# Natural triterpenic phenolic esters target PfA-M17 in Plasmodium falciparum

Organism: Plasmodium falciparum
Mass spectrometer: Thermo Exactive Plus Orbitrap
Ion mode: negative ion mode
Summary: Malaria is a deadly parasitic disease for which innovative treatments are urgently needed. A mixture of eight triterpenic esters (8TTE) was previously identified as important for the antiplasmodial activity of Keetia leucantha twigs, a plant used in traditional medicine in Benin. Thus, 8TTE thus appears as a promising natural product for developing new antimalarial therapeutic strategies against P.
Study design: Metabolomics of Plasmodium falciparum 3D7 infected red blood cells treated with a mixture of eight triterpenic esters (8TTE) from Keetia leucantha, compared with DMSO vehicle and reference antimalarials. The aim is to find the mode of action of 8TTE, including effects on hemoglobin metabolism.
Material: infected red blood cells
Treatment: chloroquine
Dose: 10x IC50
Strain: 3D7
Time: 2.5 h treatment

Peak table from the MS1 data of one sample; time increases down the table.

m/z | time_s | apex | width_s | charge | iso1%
464.300 | 1212 | 5.2e5 | 6 | - | -
405.275 | 1212 | 1.6e6 | 20 | 1 | 33
398.290 | 1212 | 8.6e5 | 30 | - | -
330.264 | 1212 | 7.6e5 | 7 | - | -
526.457 | 1212 | 7.0e5 | 18 | - | -
255.207 | 1212 | 5.5e5 | 10 | - | -
457.327 | 1212 | 5.5e5 | 48 | - | -
368.290 | 1212 | 4.2e5 | 7 | - | -
398.253 | 1213 | 4.5e6 | 10 | 1 | 22
429.295 | 1213 | 3.9e6 | 8 | 1 | 26
465.368 | 1213 | 3.6e6 | 4 | 1 | 31
412.288 | 1213 | 2.5e6 | 8 | - | -
412.269 | 1213 | 2.2e6 | 6 | 1 | 23
405.251 | 1213 | 2.2e6 | 7 | 1 | 18
380.243 | 1213 | 1.6e6 | 6 | 1 | 23
455.311 | 1213 | 1.4e6 | 25 | 1 | 33
386.301 | 1213 | 1.2e6 | 7 | - | -
337.285 | 1213 | 1.2e6 | 17 | - | -
277.227 | 1213 | 9.3e5 | 4 | - | -
491.288 | 1213 | 6.7e5 | 9 | - | -
515.332 | 1213 | 6.5e5 | 7 | - | -
447.322 | 1213 | 6.1e5 | 6 | - | -
428.264 | 1213 | 5.9e5 | 39 | - | -
596.426 | 1213 | 5.5e5 | 7 | - | -
497.394 | 1213 | 4.5e5 | 8 | - | -
702.504 | 1213 | 4.2e5 | 12 | - | -
307.238 | 1213 | 4.1e5 | 20 | - | -
408.274 | 1213 | 2.9e6 | 4 | 1 | 24
435.285 | 1213 | 2.7e6 | 7 | 1 | 25
473.277 | 1213 | 2.0e6 | 6 | 1 | 26
313.249 | 1213 | 1.5e6 | 7 | 1 | 24
373.261 | 1213 | 1.3e6 | 6 | - | -
390.264 | 1213 | 1.3e6 | 5 | 1 | 20
252.160 | 1213 | 1.1e6 | 7 | - | -
304.185 | 1213 | 1.0e6 | 6 | - | -
493.363 | 1213 | 8.8e5 | 8 | - | -
497.322 | 1213 | 7.9e5 | 6 | - | -
326.219 | 1213 | 5.0e5 | 5 | - | -
349.225 | 1213 | 4.7e5 | 7 | - | -
408.310 | 1213 | 4.5e5 | 6 | - | -
438.304 | 1213 | 4.1e5 | 43 | - | -
533.431 | 1214 | 3.2e6 | 4 | 1 | 36
551.478 | 1214 | 4.4e5 | 4 | - | -
302.188 | 1215 | 2.9e6 | 6 | 1 | 20
345.230 | 1215 | 2.7e6 | 5 | 1 | 18
437.301 | 1215 | 1.7e6 | 20 | - | -
310.238 | 1215 | 1.1e6 | 10 | - | -
450.346 | 1215 | 8.9e5 | 7 | - | -
474.389 | 1215 | 8.7e5 | 7 | 1 | 29
622.478 | 1215 | 6.7e5 | 5 | - | -
444.306 | 1215 | 6.3e5 | 7 | - | -
362.253 | 1215 | 4.6e5 | 8 | - | -
459.368 | 1215 | 4.5e5 | 5 | - | -
537.426 | 1216 | 4.7e6 | 3 | 1 | 36
463.316 | 1216 | 3.8e6 | 6 | 1 | 27
371.254 | 1216 | 3.0e6 | 6 | - | -
350.233 | 1216 | 2.7e6 | 13 | 1 | 25
416.264 | 1216 | 1.6e6 | 10 | - | -
469.327 | 1216 | 1.6e6 | 15 | - | -
580.467 | 1216 | 1.0e6 | 3 | - | -
553.421 | 1216 | 9.6e5 | 9 | 1 | 33
439.272 | 1216 | 9.4e5 | 5 | 1 | 31
640.488 | 1216 | 8.1e5 | 4 | - | -
347.210 | 1216 | 6.2e5 | 5 | - | -
407.279 | 1216 | 5.6e5 | 4 | - | -
360.252 | 1216 | 5.6e5 | 4 | - | -
708.515 | 1216 | 4.2e5 | 4 | - | -
570.447 | 1216 | 2.2e6 | 4 | 1 | 32
624.493 | 1216 | 2.0e6 | 4 | 1 | 37
387.285 | 1216 | 1.9e6 | 8 | 1 | 23
376.231 | 1216 | 1.4e6 | 5 | - | -
401.264 | 1216 | 8.1e5 | 6 | - | -
580.431 | 1216 | 6.8e5 | 8 | 1 | 33
331.227 | 1216 | 5.1e5 | 4 | - | -
375.234 | 1217 | 6.9e5 | 5 | - | -
375.264 | 1217 | 2.2e6 | 5 | 1 | 27
422.290 | 1217 | 1.3e6 | 9 | 1 | 26
326.305 | 1218 | 2.6e6 | 39 | - | -
619.434 | 1218 | 2.4e6 | 4 | 1 | 34
334.237 | 1218 | 2.1e6 | 4 | 1 | 24
329.243 | 1218 | 1.2e6 | 7 | 1 | 18
407.267 | 1218 | 5.4e5 | 8 | - | -
410.290 | 1218 | 5.3e5 | 7 | - | -
383.327 | 1218 | 5.1e5 | 5 | - | -
410.301 | 1218 | 7.0e5 | 12 | - | -
433.246 | 1219 | 1.3e6 | 4 | 1 | 22
346.201 | 1219 | 1.3e6 | 7 | 1 | 23
415.353 | 1219 | 6.7e5 | 11 | - | -
443.384 | 1219 | 6.7e5 | 6 | - | -
370.270 | 1219 | 4.9e5 | 6 | - | -
416.300 | 1219 | 4.6e5 | 10 | - | -
385.306 | 1220 | 1.6e6 | 8 | 1 | 22
414.332 | 1220 | 6.4e5 | 7 | - | -
568.467 | 1220 | 4.5e5 | 4 | - | -
333.230 | 1220 | 4.0e6 | 6 | - | -
484.410 | 1220 | 1.7e6 | 8 | 1 | 30
335.228 | 1221 | 1.2e6 | 5 | 1 | 19
466.363 | 1221 | 1.2e6 | 5 | 1 | 29
250.180 | 1221 | 1.1e6 | 13 | 1 | 16
568.540 | 1221 | 1.1e6 | 8 | - | -
415.307 | 1221 | 6.5e5 | 10 | - | -
340.212 | 1221 | 2.3e6 | 13 | 1 | 21
461.301 | 1221 | 1.7e6 | 9 | 1 | 26
320.222 | 1221 | 1.5e6 | 17 | 1 | 19
375.241 | 1221 | 1.4e6 | 6 | 1 | 17
368.199 | 1221 | 6.5e5 | 4 | - | -
331.259 | 1221 | 5.4e5 | 6 | - | -
420.274 | 1221 | 4.4e5 | 7 | - | -
302.233 | 1222 | 3.2e6 | 5 | 1 | 19
465.295 | 1222 | 1.6e6 | 6 | 1 | 28
267.207 | 1222 | 1.0e6 | 8 | - | -
279.243 | 1222 | 9.5e5 | 4 | - | -
525.425 | 1222 | 4.8e5 | 4 | - | -
349.249 | 1223 | 2.2e6 | 5 | 1 | 24
437.337 | 1223 | 2.1e6 | 6 | 1 | 28
308.222 | 1223 | 1.5e6 | 6 | 1 | 17
694.535 | 1223 | 1.1e6 | 4 | 1 | 38
297.152 | 1223 | 9.4e5 | 7 | - | -
680.520 | 1223 | 8.1e5 | 3 | 1 | 36
710.530 | 1223 | 7.2e5 | 4 | - | -
364.259 | 1223 | 7.0e5 | 5 | - | -
638.509 | 1223 | 5.9e5 | 4 | 1 | 42
623.462 | 1223 | 5.0e5 | 4 | - | -
381.311 | 1223 | 4.9e5 | 7 | - | -
445.276 | 1223 | 4.6e5 | 4 | - | -
442.327 | 1223 | 4.2e5 | 21 | - | -
401.301 | 1223 | 4.1e6 | 6 | 1 | 24
263.164 | 1223 | 1.2e6 | 11 | 1 | 16
424.342 | 1223 | 1.1e6 | 7 | 1 | 32
446.273 | 1223 | 9.8e5 | 4 | - | -
640.488 | 1223 | 6.2e5 | 4 | 1 | 37
341.280 | 1224 | 1.9e6 | 8 | 1 | 23
400.269 | 1224 | 6.6e5 | 10 | - | -
377.257 | 1224 | 5.6e5 | 9 | - | -
265.180 | 1224 | 5.0e5 | 4 | - | -
451.353 | 1225 | 8.8e5 | 7 | - | -
298.238 | 1225 | 1.2e6 | 7 | - | -
269.211 | 1225 | 8.4e5 | 6 | - | -
457.400 | 1226 | 5.1e5 | 11 | - | -
321.217 | 1226 | 5.5e5 | 7 | - | -
368.243 | 1227 | 3.2e6 | 7 | 1 | 23
404.220 | 1227 | 4.9e5 | 6 | - | -
397.306 | 1227 | 3.2e6 | 7 | 1 | 23
254.248 | 1227 | 7.9e5 | 5 | - | -
436.269 | 1227 | 4.5e5 | 8 | - | -
407.290 | 1228 | 2.4e6 | 7 | 1 | 26
393.348 | 1228 | 1.2e6 | 10 | 1 | 26
373.262 | 1228 | 1.1e6 | 6 | 1 | 18
425.337 | 1229 | 3.8e6 | 5 | 1 | 24
467.311 | 1229 | 1.1e6 | 8 | 1 | 29
537.389 | 1229 | 6.8e5 | 10 | 1 | 30
427.235 | 1229 | 5.7e5 | 5 | - | -
475.316 | 1229 | 4.2e5 | 14 | - | -
365.280 | 1229 | 3.9e6 | 6 | 1 | 22
302.233 | 1229 | 2.2e6 | 5 | - | -
414.296 | 1229 | 2.1e6 | 7 | 1 | 18
455.421 | 1229 | 1.7e6 | 10 | 1 | 34
481.400 | 1229 | 1.4e6 | 11 | 1 | 28
401.257 | 1229 | 1.2e6 | 6 | 1 | 19
371.327 | 1229 | 9.8e5 | 5 | 1 | 22
320.199 | 1229 | 6.4e5 | 5 | - | -
355.296 | 1230 | 1.8e6 | 7 | 1 | 22
447.306 | 1230 | 6.5e5 | 7 | - | -
265.228 | 1230 | 4.7e5 | 7 | - | -
438.357 | 1231 | 3.0e6 | 7 | 1 | 29
405.252 | 1231 | 1.3e6 | 12 | - | -
479.311 | 1231 | 8.2e5 | 28 | 1 | 30
403.272 | 1231 | 7.5e5 | 11 | - | -
305.175 | 1231 | 7.1e5 | 5 | - | -
535.374 | 1231 | 5.9e5 | 6 | 1 | 29
387.286 | 1232 | 1.6e6 | 7 | 1 | 21
367.295 | 1232 | 1.1e6 | 11 | 1 | 23
327.264 | 1232 | 4.7e5 | 6 | - | -
363.241 | 1232 | 4.1e5 | 5 | - | -
300.217 | 1232 | 1.5e6 | 6 | 1 | 17
322.238 | 1232 | 1.2e6 | 11 | 1 | 21
477.332 | 1232 | 8.4e5 | 8 | 1 | 24
498.426 | 1232 | 5.3e5 | 23 | - | -
429.368 | 1232 | 4.2e5 | 7 | - | -
346.259 | 1233 | 3.8e6 | 6 | 1 | 21
416.264 | 1233 | 1.5e6 | 7 | 1 | 22
366.264 | 1233 | 8.2e5 | 14 | - | -
402.285 | 1233 | 4.2e5 | 9 | - | -
454.327 | 1234 | 8.6e5 | 7 | 1 | 27
407.267 | 1234 | 5.0e5 | 7 | - | -
333.239 | 1234 | 5.0e5 | 5 | - | -
473.277 | 1234 | 4.9e5 | 7 | - | -
309.173 | 1235 | 1.3e6 | 5 | 1 | 13
392.243 | 1235 | 9.3e5 | 6 | 1 | 23
491.348 | 1235 | 6.0e5 | 11 | 1 | 30
271.227 | 1235 | 5.5e5 | 7 | - | -
461.322 | 1235 | 5.1e5 | 5 | - | -
256.191 | 1235 | 1.1e6 | 6 | - | -
676.160 | 1235 | 7.9e5 | 10 | 1 | 39
454.335 | 1235 | 5.8e5 | 17 | - | -
316.248 | 1235 | 4.5e5 | 5 | - | -
390.288 | 1236 | 1.3e6 | 5 | - | -
415.353 | 1236 | 7.5e5 | 6 | 1 | 24
430.280 | 1236 | 4.1e6 | 10 | 1 | 25
523.374 | 1236 | 4.0e6 | 8 | 1 | 30
414.332 | 1236 | 3.3e6 | 5 | 1 | 24
370.259 | 1236 | 2.6e6 | 5 | 1 | 22
354.312 | 1236 | 1.7e6 | 5 | 1 | 20
262.180 | 1236 | 1.6e6 | 5 | 1 | 17
307.238 | 1236 | 1.2e6 | 5 | 1 | 19
331.238 | 1236 | 6.1e5 | 6 | - | -
333.254 | 1236 | 5.3e5 | 16 | - | -
411.358 | 1237 | 4.1e6 | 6 | 1 | 24
389.257 | 1237 | 2.9e6 | 6 | 1 | 19
383.291 | 1237 | 2.5e6 | 15 | 1 | 23
449.301 | 1237 | 2.0e6 | 5 | 1 | 25
252.160 | 1237 | 1.5e6 | 6 | 1 | 14
476.384 | 1237 | 1.1e6 | 5 | 1 | 32
403.236 | 1237 | 9.4e5 | 7 | 1 | 21
440.312 | 1237 | 7.3e5 | 5 | 1 | 20
447.359 | 1237 | 6.7e5 | 6 | - | -
511.373 | 1237 | 6.4e5 | 17 | 1 | 28
485.277 | 1237 | 4.5e5 | 4 | - | -
385.342 | 1238 | 3.8e6 | 4 | 1 | 22
459.298 | 1238 | 1.1e6 | 14 | 1 | 24
447.334 | 1238 | 9.9e5 | 6 | 1 | 28
321.254 | 1238 | 8.3e5 | 5 | 1 | 20
443.311 | 1238 | 6.9e5 | 49 | 1 | 23
269.223 | 1238 | 2.9e6 | 8 | 1 | 17
348.253 | 1238 | 2.7e6 | 7 | 1 | 21
279.163 | 1238 | 5.1e5 | 4 | - | -
325.285 | 1239 | 3.3e6 | 5 | 1 | 22
361.262 | 1239 | 2.6e6 | 4 | 1 | 19
352.248 | 1239 | 2.3e6 | 7 | 1 | 19
388.225 | 1239 | 9.6e5 | 5 | 1 | 22
440.300 | 1239 | 6.9e5 | 6 | - | -
386.290 | 1240 | 3.8e6 | 6 | 1 | 22
445.306 | 1240 | 1.2e6 | 11 | 1 | 24
440.320 | 1240 | 7.9e5 | 15 | - | -
306.243 | 1240 | 4.4e5 | 17 | - | -
473.322 | 1240 | 4.3e5 | 10 | - | -
264.196 | 1241 | 1.6e6 | 6 | 1 | 18
406.236 | 1241 | 5.4e5 | 6 | - | -
311.168 | 1241 | 1.3e6 | 8 | 1 | 20
452.384 | 1242 | 1.3e6 | 6 | 1 | 30
379.296 | 1242 | 8.0e5 | 18 | - | -
390.264 | 1243 | 1.8e6 | 5 | 1 | 21
363.264 | 1243 | 7.0e5 | 12 | - | -
334.286 | 1243 | 6.2e5 | 8 | - | -
357.239 | 1243 | 2.0e6 | 5 | 1 | 18
439.280 | 1243 | 9.7e5 | 6 | 1 | 27
353.199 | 1243 | 7.6e5 | 5 | - | -
399.322 | 1244 | 4.2e6 | 15 | 1 | 25
379.259 | 1244 | 1.2e6 | 6 | 1 | 20
439.353 | 1244 | 5.3e5 | 10 | - | -
466.364 | 1244 | 9.3e5 | 5 | 1 | 27
258.207 | 1246 | 1.5e6 | 5 | 1 | 16
477.315 | 1246 | 1.4e6 | 5 | 1 | 22
432.311 | 1246 | 8.5e5 | 5 | - | -
476.318 | 1246 | 7.9e5 | 5 | - | -
485.277 | 1246 | 6.6e5 | 6 | 1 | 27
433.307 | 1247 | 3.7e6 | 5 | 1 | 23
449.301 | 1247 | 2.9e6 | 5 | 1 | 27
413.337 | 1247 | 1.4e6 | 7 | 1 | 27
407.267 | 1247 | 1.4e6 | 5 | - | -
403.295 | 1247 | 1.4e6 | 9 | 1 | 31
743.588 | 1247 | 1.2e6 | 4 | 1 | 52
293.186 | 1247 | 6.4e5 | 5 | - | -
598.442 | 1247 | 4.6e5 | 5 | - | -
251.248 | 1247 | 4.2e5 | 5 | - | -
397.306 | 1247 | 3.2e6 | 12 | 1 | 24
334.238 | 1248 | 2.5e6 | 5 | 1 | 21
413.374 | 1248 | 8.5e5 | 10 | 1 | 25
373.306 | 1248 | 5.3e5 | 6 | - | -
380.280 | 1248 | 7.7e5 | 8 | 1 | 23
397.225 | 1248 | 4.6e5 | 5 | - | -
373.262 | 1249 | 8.9e5 | 8 | 1 | 17
414.285 | 1249 | 8.9e5 | 12 | 1 | 25
327.264 | 1249 | 5.3e5 | 16 | - | -
656.520 | 1249 | 4.8e5 | 6 | 1 | 40
359.254 | 1249 | 4.3e6 | 5 | 1 | 19
481.327 | 1249 | 2.8e6 | 6 | 1 | 29
455.348 | 1249 | 1.3e6 | 12 | 1 | 26
457.283 | 1249 | 6.6e5 | 7 | 1 | 28
392.243 | 1250 | 1.1e6 | 5 | 1 | 22
706.535 | 1250 | 5.5e5 | 4 | 1 | 40
638.509 | 1250 | 4.3e5 | 7 | - | -
445.306 | 1250 | 1.6e6 | 6 | 1 | 26
471.342 | 1250 | 5.3e5 | 20 | - | -
339.301 | 1250 | 4.4e5 | 16 | - | -
346.239 | 1251 | 2.6e6 | 5 | 1 | 17
390.247 | 1251 | 2.1e6 | 5 | - | -
337.285 | 1251 | 1.6e6 | 12 | 1 | 22
469.327 | 1251 | 1.5e6 | 15 | 1 | 26
653.520 | 1251 | 1.4e6 | 3 | 1 | 34
389.250 | 1251 | 9.9e5 | 5 | - | -
456.343 | 1251 | 6.7e5 | 8 | - | -
324.253 | 1251 | 6.5e5 | 10 | - | -
569.452 | 1251 | 5.8e5 | 4 | - | -
458.314 | 1251 | 5.3e5 | 9 | - | -
412.269 | 1252 | 3.9e6 | 6 | 1 | 25
404.268 | 1252 | 1.0e6 | 6 | 1 | 16
692.556 | 1252 | 5.7e5 | 5 | 1 | 29
451.317 | 1253 | 1.5e6 | 26 | 1 | 28
453.332 | 1253 | 3.3e6 | 7 | 1 | 26
407.327 | 1253 | 2.7e6 | 8 | 1 | 26
447.306 | 1253 | 1.4e6 | 6 | - | -
269.223 | 1253 | 1.1e6 | 5 | 1 | 17
482.358 | 1253 | 9.0e5 | 9 | 1 | 26
378.337 | 1253 | 5.8e5 | 7 | - | -
317.249 | 1253 | 5.2e5 | 8 | - | -
422.338 | 1253 | 4.2e5 | 8 | - | -
342.264 | 1254 | 2.5e6 | 6 | 1 | 20
429.332 | 1254 | 2.5e6 | 6 | 1 | 23
443.303 | 1254 | 2.3e6 | 7 | 1 | 28
596.572 | 1254 | 5.4e5 | 6 | 1 | 40
336.254 | 1255 | 1.3e6 | 6 | 1 | 24
421.379 | 1255 | 7.2e5 | 10 | 1 | 29
691.572 | 1256 | 1.3e6 | 4 | 1 | 44
567.484 | 1256 | 3.7e6 | 3 | 1 | 36
430.280 | 1256 | 3.2e6 | 4 | 1 | 25
443.384 | 1256 | 2.0e6 | 5 | 1 | 27
419.291 | 1256 | 1.7e6 | 7 | - | -
389.263 | 1256 | 1.7e6 | 4 | - | -
411.358 | 1256 | 1.4e6 | 7 | 1 | 28
344.259 | 1256 | 1.3e6 | 4 | 1 | 17
373.270 | 1256 | 9.0e5 | 6 | - | -
388.266 | 1256 | 8.6e5 | 4 | - | -
447.334 | 1256 | 8.1e5 | 14 | 1 | 28
580.467 | 1256 | 7.2e5 | 4 | 1 | 31
369.311 | 1256 | 6.9e5 | 7 | - | -
568.468 | 1256 | 6.4e5 | 8 | - | -
250.144 | 1256 | 5.0e5 | 4 | - | -
637.525 | 1256 | 4.7e5 | 4 | - | -
695.603 | 1256 | 4.4e5 | 4 | 1 | 36
334.238 | 1257 | 3.7e6 | 5 | 1 | 21
435.285 | 1257 | 1.3e6 | 5 | 1 | 25
835.531 | 1257 | 1.1e6 | 81 | - | -
319.215 | 1257 | 1.1e6 | 4 | - | -
493.363 | 1257 | 7.8e5 | 15 | 1 | 28
363.241 | 1257 | 6.5e5 | 5 | - | -
510.389 | 1257 | 6.2e5 | 6 | 1 | 24
512.405 | 1257 | 5.5e5 | 6 | - | -
417.288 | 1257 | 5.2e5 | 8 | - | -
652.536 | 1257 | 5.0e5 | 7 | 1 | 34
305.211 | 1257 | 4.6e5 | 9 | - | -
284.237 | 1257 | 4.5e5 | 3 | - | -
483.379 | 1257 | 1.6e6 | 6 | 1 | 25
578.488 | 1257 | 6.4e5 | 5 | 1 | 37
624.530 | 1257 | 5.6e5 | 4 | - | -
262.180 | 1257 | 5.4e5 | 7 | - | -
381.311 | 1257 | 5.0e5 | 12 | - | -
459.335 | 1257 | 4.3e5 | 5 | - | -
481.400 | 1258 | 1.6e6 | 6 | 1 | 30
376.261 | 1258 | 1.0e6 | 5 | 1 | 22
429.368 | 1259 | 4.6e5 | 6 | - | -
499.374 | 1259 | 9.1e5 | 7 | 1 | 25
512.442 | 1259 | 7.4e5 | 15 | 1 | 28
475.329 | 1259 | 6.6e5 | 5 | 1 | 25
390.289 | 1259 | 4.7e5 | 5 | - | -
325.183 | 1260 | 1.4e6 | 8 | 1 | 20
461.322 | 1260 | 7.2e5 | 8 | - | -
414.333 | 1260 | 5.2e5 | 7 | - | -
455.384 | 1261 | 4.6e6 | 7 | 1 | 29
377.280 | 1262 | 8.8e5 | 10 | 1 | 24
405.311 | 1262 | 6.3e5 | 7 | 1 | 24
496.374 | 1262 | 6.8e5 | 8 | 1 | 30
612.494 | 1263 | 5.5e5 | 5 | 1 | 36
343.295 | 1263 | 1.2e6 | 5 | 1 | 19
445.327 | 1263 | 4.3e5 | 7 | - | -
465.332 | 1264 | 3.8e6 | 7 | 1 | 28
399.358 | 1264 | 2.0e6 | 8 | 1 | 24
568.431 | 1264 | 1.2e6 | 6 | 1 | 32
374.265 | 1264 | 6.7e5 | 6 | - | -
448.305 | 1265 | 4.6e5 | 5 | - | -
544.266 | 1265 | 4.5e5 | 5 | - | -
337.285 | 1266 | 2.0e6 | 8 | 1 | 23
373.262 | 1266 | 1.2e6 | 7 | - | -
368.327 | 1266 | 9.2e5 | 6 | 1 | 26
568.504 | 1266 | 8.9e5 | 12 | 1 | 40
755.660 | 1266 | 6.6e5 | 5 | 1 | 45
404.304 | 1266 | 5.1e5 | 6 | - | -
457.363 | 1266 | 7.0e5 | 9 | 1 | 24
399.322 | 1267 | 2.2e6 | 7 | 1 | 23
367.295 | 1267 | 1.4e6 | 6 | 1 | 22
345.255 | 1267 | 5.6e5 | 5 | - | -
475.391 | 1267 | 2.0e6 | 5 | 1 | 26
469.363 | 1268 | 4.4e6 | 12 | 1 | 27
384.275 | 1268 | 3.1e6 | 5 | 1 | 23
380.280 | 1268 | 5.4e5 | 6 | 1 | 22
474.395 | 1268 | 5.4e5 | 5 | - | -
324.253 | 1268 | 4.5e5 | 7 | - | -
499.337 | 1268 | 4.2e5 | 8 | 1 | 26
365.280 | 1269 | 2.4e6 | 6 | 1 | 22
334.239 | 1270 | 1.3e6 | 5 | 1 | 12
409.342 | 1270 | 7.0e5 | 10 | 1 | 26
283.263 | 1270 | 4.6e6 | 12 | 1 | 19
430.327 | 1270 | 5.6e5 | 6 | - | -
397.342 | 1270 | 5.5e5 | 7 | 1 | 23
461.314 | 1270 | 5.3e5 | 6 | 1 | 24
263.164 | 1271 | 3.3e6 | 6 | 1 | 16
453.369 | 1271 | 1.4e6 | 9 | 1 | 28
471.379 | 1271 | 1.3e6 | 12 | 1 | 27
485.358 | 1271 | 1.3e6 | 8 | 1 | 28
445.319 | 1271 | 7.6e5 | 10 | 1 | 28
